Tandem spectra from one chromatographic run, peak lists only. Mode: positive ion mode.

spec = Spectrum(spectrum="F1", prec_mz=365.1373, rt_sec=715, data=[(363.1789,45),(365.1370,999)])

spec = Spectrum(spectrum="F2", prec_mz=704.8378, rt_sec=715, data=[(117.0918,630),(175.1340,421),(186.1239,453),(365.1364,739),(380.2467,942),(389.2513,999),(409.2706,916),(438.2873,852),(438.7882,607),(447.2933,880),(467.3146,919),(467.8120,571),(496.3325,581),(505.3353,716),(525.3563,622),(563.3830,832),(621.4186,668),(679.4603,879)])

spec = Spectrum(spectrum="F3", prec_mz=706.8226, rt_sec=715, data=[(117.0928,83),(175.1330,55),(365.1394,120),(380.2482,93),(389.2524,66),(409.2703,88),(409.7717,55),(438.2908,97),(447.2918,89),(467.3123,94),(496.3301,70),(496.8365,46),(505.3368,86),(525.3520,57),(563.3771,91),(621.4193,64),(679.4661,82),(706.8236,999)])

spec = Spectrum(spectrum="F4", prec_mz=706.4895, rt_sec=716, data=[(117.0901,54),(175.1332,35),(365.1378,72),(380.2488,51),(409.2687,74),(438.2892,80),(438.7938,33),(447.2934,84),(467.3110,71),(496.3268,61),(505.3370,68),(525.3531,44),(554.3747,33),(563.3799,47),(621.4180,53),(679.4634,54),(680.4672,33),(706.4893,999)])

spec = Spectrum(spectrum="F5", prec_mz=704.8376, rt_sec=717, data=[(117.0921,496),(175.1330,468),(365.1384,997),(371.2433,368),(389.2522,916),(409.2683,999),(409.7716,395),(438.2896,743),(447.2974,704),(467.3113,720),(496.3310,688),(496.8354,392),(505.3372,882),(525.3516,505),(554.3742,427),(563.3795,638),(621.4201,858),(679.4645,984)])

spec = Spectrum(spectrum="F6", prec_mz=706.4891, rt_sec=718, data=[(117.0916,43),(365.1369,77),(371.2432,36),(380.2479,53),(389.2503,47),(409.2682,58),(438.2912,71),(438.7910,40),(447.2954,63),(467.3110,72),(496.3311,69),(505.3376,51),(525.3495,37),(525.8568,36),(563.3751,49),(621.4232,58),(679.4621,59),(706.4882,999)])

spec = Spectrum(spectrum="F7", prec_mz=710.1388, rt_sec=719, data=[(365.1388,151),(706.1514,70),(706.4882,899),(706.5838,20),(706.7100,24),(706.8237,999),(707.1580,494),(707.4912,248),(707.5808,94),(707.8262,82),(708.5828,28)])

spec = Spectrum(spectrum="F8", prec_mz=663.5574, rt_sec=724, data=[(663.4699,47),(663.5574,999)])

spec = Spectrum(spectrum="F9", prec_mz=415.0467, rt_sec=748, data=[(105.0342,245),(106.0380,25),(148.9902,39),(149.0595,999),(150.0631,94),(150.9844,106),(168.9938,49),(177.0013,59),(194.9746,27),(195.0094,86),(210.9168,25),(212.9837,132),(220.9914,42),(230.9960,46),(238.9996,237),(265.0175,73),(283.0250,248),(284.0303,32)])

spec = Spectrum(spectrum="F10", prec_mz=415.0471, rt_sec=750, data=[(105.0338,397),(149.0597,999),(150.0631,199),(150.9843,128),(168.9965,54),(195.0106,95),(212.9830,84),(230.9928,34),(238.9983,174),(265.0158,75),(283.0246,275)])

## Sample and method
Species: Homo sapiens
MS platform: maXis
Preparation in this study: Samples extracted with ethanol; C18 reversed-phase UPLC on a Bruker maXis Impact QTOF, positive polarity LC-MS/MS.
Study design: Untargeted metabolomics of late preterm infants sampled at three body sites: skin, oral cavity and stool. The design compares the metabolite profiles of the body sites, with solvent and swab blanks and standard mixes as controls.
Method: C18 RP-UPLC maXis Impact positive mode
Clinical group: healthy late preterm infant
Material: feces
